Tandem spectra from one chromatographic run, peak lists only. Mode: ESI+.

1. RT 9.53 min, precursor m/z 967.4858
607.250  68
637.149  75
638.143  50
669.174  999
670.176  375
671.171  796
672.174  327
686.181  137
687.183  411
688.182  197
689.183  276
690.194  155
947.465  99
948.467  53
949.483  111
950.484  67
965.487  127
967.495  96

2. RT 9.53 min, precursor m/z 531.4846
90.947  162
134.980  101
158.943  407
184.876  64
226.936  296
296.846  63
460.896  58
528.550  306
529.358  62
529.549  174
531.484  999

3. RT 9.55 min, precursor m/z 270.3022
83.056  51
102.100  74
184.966  45
186.203  354
226.237  293
227.238  63
230.126  47
254.235  48
268.249  78
270.302  999

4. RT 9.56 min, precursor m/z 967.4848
226.938  109
608.262  84
627.165  98
637.149  84
669.173  880
670.181  430
671.171  999
672.174  275
686.179  81
687.185  500
688.180  306
689.179  514
690.189  245
947.477  131
948.479  104
949.487  176
950.466  83
965.483  265

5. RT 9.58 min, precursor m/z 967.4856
226.938  98
607.259  93
637.150  101
669.172  999
670.178  456
671.168  958
672.173  282
673.182  85
686.170  126
687.184  556
688.176  252
689.179  535
690.180  162
947.479  160
949.477  144
950.481  100
965.500  161
967.486  144

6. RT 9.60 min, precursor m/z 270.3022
157.077  55
184.187  76
184.869  56
186.203  565
187.205  72
226.236  233
254.234  63
270.303  999

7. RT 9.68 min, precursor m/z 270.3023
83.056  44
102.097  40
158.167  45
172.064  34
186.203  292
201.098  37
226.236  195
227.246  34
254.237  45
270.302  999

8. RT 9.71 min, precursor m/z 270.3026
100.085  64
148.067  48
186.204  331
187.205  48
213.098  55
226.242  108
230.122  99
270.302  999

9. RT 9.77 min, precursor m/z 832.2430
149.023  137
221.071  153
225.025  113
226.938  86
239.078  422
281.038  85
285.001  132
295.090  131
299.050  430
300.051  185
341.011  88
355.059  999
356.063  197
357.062  162
359.018  239
415.037  81
416.032  76
429.078  90

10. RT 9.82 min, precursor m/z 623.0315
289.931  51
292.913  56
329.949  47
331.942  80
351.952  54
393.965  221
413.970  95
415.964  95
455.982  148
457.978  52
475.989  177
477.987  270
540.004  820
541.007  134
558.020  253
619.598  51
621.441  112
623.034  999

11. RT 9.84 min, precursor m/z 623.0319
287.935  68
289.929  49
331.942  88
351.954  58
353.947  61
373.961  56
393.963  181
413.973  83
415.964  78
455.982  102
457.983  44
475.988  166
477.985  314
540.002  895
541.009  100
558.014  224
621.449  119
623.032  999

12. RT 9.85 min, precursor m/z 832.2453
149.022  67
167.034  69
221.069  203
225.026  86
239.080  309
240.081  127
281.042  163
284.997  103
295.091  64
299.050  479
300.051  141
341.008  85
355.061  999
356.063  328
357.059  202
359.020  110
415.030  267
429.084  76

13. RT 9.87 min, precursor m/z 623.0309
125.967  60
216.907  35
226.936  43
331.942  91
349.958  40
351.954  39
393.964  133
413.965  66
415.965  79
455.983  158
475.991  161
477.984  308
478.981  43
540.007  640
541.007  120
558.012  234
621.442  111
623.031  999

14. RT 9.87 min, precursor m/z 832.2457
147.044  97
149.022  133
167.036  129
221.068  168
239.079  329
281.038  182
282.037  82
284.996  125
299.051  478
300.052  110
341.007  110
355.060  999
356.061  411
357.059  221
359.022  165
415.029  246
429.081  202
503.102  101

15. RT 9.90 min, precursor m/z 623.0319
248.968  62
309.944  55
331.945  113
351.949  77
373.955  76
393.961  194
413.973  149
415.965  70
455.983  132
457.982  59
475.988  209
477.986  320
478.987  63
540.005  886
541.010  65
558.014  237
621.448  112
623.033  999

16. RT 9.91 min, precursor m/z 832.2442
149.022  130
167.034  96
221.069  143
225.028  124
239.082  468
281.039  308
282.041  86
284.997  139
299.050  532
300.051  124
341.011  87
355.062  999
356.063  302
357.060  196
359.021  166
415.029  132
429.080  199
503.105  112

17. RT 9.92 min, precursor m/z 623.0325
216.904  46
289.931  45
290.915  43
309.944  42
331.943  104
351.953  67
393.963  208
413.968  117
415.966  109
455.981  138
475.985  116
477.987  298
478.992  47
540.004  832
541.003  66
558.016  280
621.449  112
623.030  999

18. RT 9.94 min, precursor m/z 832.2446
149.024  185
167.034  144
221.069  255
225.031  129
226.937  77
239.079  335
240.082  83
281.038  169
284.998  98
299.050  433
341.009  118
355.061  999
356.062  281
357.061  215
359.021  199
415.031  203
429.075  108
503.099  102

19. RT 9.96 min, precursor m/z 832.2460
147.042  92
149.022  175
167.036  122
221.070  211
225.025  106
226.934  90
239.081  381
281.038  191
299.051  473
300.049  136
341.006  95
355.061  999
356.062  422
357.059  183
358.059  74
359.022  197
415.033  290
429.079  94

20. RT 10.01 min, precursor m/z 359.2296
90.947  149
158.937  64
227.053  50
357.194  99
359.231  999

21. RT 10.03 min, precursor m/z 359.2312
90.948  135
158.942  49
357.197  94
357.251  37
359.232  999

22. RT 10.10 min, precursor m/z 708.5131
200.935  12
383.134  18
439.197  114
440.202  41
495.262  801
496.265  300
497.274  45
551.328  999
552.331  368
553.333  63
607.391  920
608.394  379
609.397  82
663.332  14
663.454  691
664.458  402
665.462  94
708.507  14

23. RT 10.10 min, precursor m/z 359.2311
90.947  110
149.073  51
158.944  89
226.937  45
359.231  999

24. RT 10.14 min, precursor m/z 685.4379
685.438  999

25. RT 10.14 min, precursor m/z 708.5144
383.134  25
439.199  133
440.203  30
495.263  823
496.266  261
497.268  39
551.327  999
552.330  368
553.335  65
607.391  931
608.395  397
609.399  75
610.401  10
663.454  747
664.459  331
665.460  69
666.466  10
708.513  19

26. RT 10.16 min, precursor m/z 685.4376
685.437  999
685.640  5

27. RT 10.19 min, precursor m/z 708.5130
226.926  27
364.160  21
439.197  159
440.194  36
441.203  24
495.261  831
496.267  226
497.268  86
551.326  999
552.331  339
553.329  29
607.390  826
608.394  384
609.402  66
663.454  725
664.458  326
665.462  72
706.723  35

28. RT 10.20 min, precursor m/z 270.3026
85.072  27
132.963  18
142.132  24
186.204  351
187.206  43
226.237  117
270.302  999

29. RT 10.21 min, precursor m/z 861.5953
226.935  63
495.235  41
517.217  27
536.237  38
551.273  39
567.261  80
568.276  36
582.287  191
583.288  539
584.296  152
585.284  43
829.550  36
861.595  999

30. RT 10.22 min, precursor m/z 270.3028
85.036  21
102.098  19
184.184  19
186.202  234
187.208  40
226.237  178
268.252  35
270.303  999

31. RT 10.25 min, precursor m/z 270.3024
69.038  32
97.074  24
102.100  25
186.204  455
187.208  42
226.236  142
270.303  999

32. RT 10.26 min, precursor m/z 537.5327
81.041  10
281.283  177
282.267  999
283.271  193
284.274  29
299.295  212
300.295  44
310.304  17
534.497  12
535.268  35
535.321  12
537.529  31

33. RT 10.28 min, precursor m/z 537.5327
281.282  159
282.267  999
283.271  228
284.275  14
299.294  171
300.298  40
310.303  15
535.266  11
537.530  16

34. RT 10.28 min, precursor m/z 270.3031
102.102  34
184.187  37
186.203  267
187.206  76
226.237  80
227.243  21
230.125  28
270.303  999

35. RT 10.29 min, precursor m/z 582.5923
226.940  29
254.236  14
281.283  247
282.267  999
283.272  230
299.293  395
300.297  92
537.533  201
538.537  85
540.477  15
580.239  15
580.584  53
582.590  47

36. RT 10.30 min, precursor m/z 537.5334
90.949  13
254.239  11
264.254  18
281.282  133
282.267  999
283.271  223
284.269  12
299.294  194
300.298  51
535.265  40

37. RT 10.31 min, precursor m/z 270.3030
100.084  22
184.186  30
186.204  325
187.207  61
204.047  23
226.236  92
268.251  28
270.304  999

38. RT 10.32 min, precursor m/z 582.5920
254.234  39
281.283  308
282.268  999
283.275  179
299.297  255
300.295  183
537.530  162
538.544  67
579.345  64
580.578  211
582.597  125

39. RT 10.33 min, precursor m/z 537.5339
128.929  19
158.946  21
264.259  28
281.034  17
281.282  186
282.268  999
283.270  174
284.271  41
299.293  223
300.299  52
301.294  19
355.057  17
534.498  16
535.277  28
537.534  20

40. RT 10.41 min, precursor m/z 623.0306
287.934  59
289.926  68
292.911  85
311.938  55
331.946  102
351.953  88
393.966  252
413.965  123
415.967  137
455.982  235
475.988  258
477.985  422
495.995  49
540.005  999
541.008  124
558.014  367
621.449  193
623.029  958

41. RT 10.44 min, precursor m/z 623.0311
245.921  44
269.927  70
290.913  84
331.944  176
393.964  293
413.974  188
415.964  147
416.954  59
455.982  147
475.987  204
476.994  59
477.984  387
478.993  79
540.004  999
541.006  81
558.014  223
621.428  56
623.034  959

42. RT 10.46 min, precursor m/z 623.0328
247.919  61
331.946  127
333.951  65
351.952  103
353.946  81
393.960  155
413.967  125
415.968  168
416.953  63
455.984  234
475.993  261
477.987  254
478.986  86
540.005  943
541.005  134
558.016  404
621.451  95
623.033  999

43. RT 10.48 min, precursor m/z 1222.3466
223.047  167
285.001  105
297.072  111
299.049  285
355.061  999
356.063  330
357.059  178
359.021  244
360.022  125
371.093  469
372.097  160
373.092  160
415.029  94
429.078  399
430.082  234
431.082  91
445.116  222
446.114  101

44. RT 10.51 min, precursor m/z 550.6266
158.943  60
547.366  37
548.279  36
548.525  50
550.627  999

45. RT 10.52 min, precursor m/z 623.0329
289.933  77
331.945  78
351.950  67
393.966  255
395.958  70
413.974  153
415.962  117
455.987  167
457.979  93
475.992  179
477.988  476
540.004  993
540.997  79
558.013  359
559.026  61
620.447  73
621.449  154
623.034  999

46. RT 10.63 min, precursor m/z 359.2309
90.948  80
113.922  43
357.141  52
357.190  59
359.231  999

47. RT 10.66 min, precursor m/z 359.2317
90.948  217
158.941  75
223.079  60
357.197  78
359.231  999

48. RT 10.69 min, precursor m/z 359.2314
90.948  53
158.942  66
226.934  56
356.267  48
357.154  56
357.202  98
359.232  999

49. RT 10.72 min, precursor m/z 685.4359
226.940  54
683.641  108
685.436  999

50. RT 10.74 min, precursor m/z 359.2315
167.975  47
185.099  39
226.933  40
357.195  132
359.233  999

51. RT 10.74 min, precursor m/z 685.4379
158.944  73
397.161  52
683.033  52
683.361  64
683.539  61
683.619  60
685.436  999

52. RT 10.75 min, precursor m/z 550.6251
282.266  44
296.289  52
550.626  999

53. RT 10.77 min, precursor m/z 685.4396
355.052  50
682.627  75
682.732  47
683.643  64
685.432  999

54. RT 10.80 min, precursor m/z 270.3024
100.047  24
102.099  40
142.137  21
158.167  19
186.204  266
187.208  32
226.234  84
268.250  25
270.303  999

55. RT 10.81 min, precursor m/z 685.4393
158.943  54
682.691  57
683.593  63
683.645  63
685.436  999

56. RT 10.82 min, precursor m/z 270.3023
83.056  24
102.100  24
148.067  25
184.187  24
186.202  257
226.236  112
270.303  999

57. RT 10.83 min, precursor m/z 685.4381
343.218  53
682.563  68
682.608  78
685.436  999

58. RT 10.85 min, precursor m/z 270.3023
97.072  33
186.204  268
187.207  42
226.238  79
227.240  43
230.131  22
254.231  28
268.253  23
270.302  999

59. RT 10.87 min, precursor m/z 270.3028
69.038  45
100.085  39
102.100  33
114.103  30
184.190  62
186.202  313
187.208  72
226.238  177
227.243  43
254.231  27
270.303  999

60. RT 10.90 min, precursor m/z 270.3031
102.101  27
186.203  409
187.204  36
226.236  212
227.241  25
268.248  28
270.302  999

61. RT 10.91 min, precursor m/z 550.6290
95.058  41
158.945  43
485.113  58
547.354  54
548.517  54
550.626  999

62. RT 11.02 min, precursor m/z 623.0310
291.927  66
311.945  75
331.941  104
351.948  97
353.947  91
393.965  139
413.968  91
415.968  89
455.985  131
457.972  97
475.990  138
477.987  459
540.003  999
540.998  74
558.013  214
602.023  54
621.443  62
623.030  897

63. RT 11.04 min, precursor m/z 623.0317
287.933  83
290.918  99
331.943  64
351.952  116
393.963  141
413.980  70
415.967  106
455.987  235
457.978  65
475.992  167
477.985  299
540.004  934
540.999  68
558.017  311
602.012  58
619.431  58
621.450  117
623.031  999

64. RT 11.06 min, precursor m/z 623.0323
269.927  82
289.930  105
291.929  91
331.947  129
351.954  161
371.968  87
393.963  246
413.970  114
415.965  140
455.981  243
457.984  81
475.991  276
477.986  257
540.002  892
541.006  108
558.014  285
621.421  88
623.033  999

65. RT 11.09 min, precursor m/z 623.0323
125.968  79
285.939  57
287.935  61
289.936  78
351.957  100
353.949  63
393.962  180
413.973  91
415.964  158
455.986  101
457.973  58
475.989  207
477.989  352
540.006  999
541.004  97
558.022  239
621.424  65
623.033  880

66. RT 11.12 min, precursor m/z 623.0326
267.927  59
269.924  59
287.936  69
290.917  52
300.312  52
331.944  125
393.960  199
413.969  97
415.963  134
455.982  82
475.994  202
477.985  183
478.978  52
540.007  873
541.008  77
558.019  287
621.447  81
623.034  999

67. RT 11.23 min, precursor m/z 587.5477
558.012  23
585.575  28
587.549  999

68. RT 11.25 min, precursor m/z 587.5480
558.011  15
584.601  14
587.548  999

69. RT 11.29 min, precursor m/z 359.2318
90.948  86
357.196  155
357.258  56
359.232  999

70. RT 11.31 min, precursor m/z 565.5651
90.948  32
158.942  100
226.936  67
264.255  32
281.283  165
282.268  999
283.271  245
299.293  301
300.298  62
309.315  215
310.300  957
311.305  255
312.304  54
327.327  157
328.328  71
562.528  32
563.397  24
565.560  79

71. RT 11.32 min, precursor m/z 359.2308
90.947  103
158.942  77
226.931  36
357.201  97
359.231  999

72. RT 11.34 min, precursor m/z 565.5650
90.949  40
158.944  36
226.934  106
281.282  215
282.215  15
282.267  999
283.270  136
299.294  279
300.299  55
309.315  252
310.301  998
311.301  235
312.305  43
327.327  249
328.331  36
427.218  16
563.370  16
565.565  106

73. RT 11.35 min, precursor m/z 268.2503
85.072  128
95.060  126
186.204  999
187.208  151
226.236  865
227.242  349

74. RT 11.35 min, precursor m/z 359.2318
90.947  121
158.943  66
160.973  43
357.197  75
359.231  999

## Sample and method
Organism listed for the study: Rivulariaceae
MS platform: maXis
Study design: Extracts and solid-phase extraction (SPE) fractions of cyanobacteria (Rivulariaceae) were analysed by LC-MS/MS for molecular networking. The runs include crude extracts, SPE fractions, methanol blanks and QC samples; no treatment comparison is designed.
Method: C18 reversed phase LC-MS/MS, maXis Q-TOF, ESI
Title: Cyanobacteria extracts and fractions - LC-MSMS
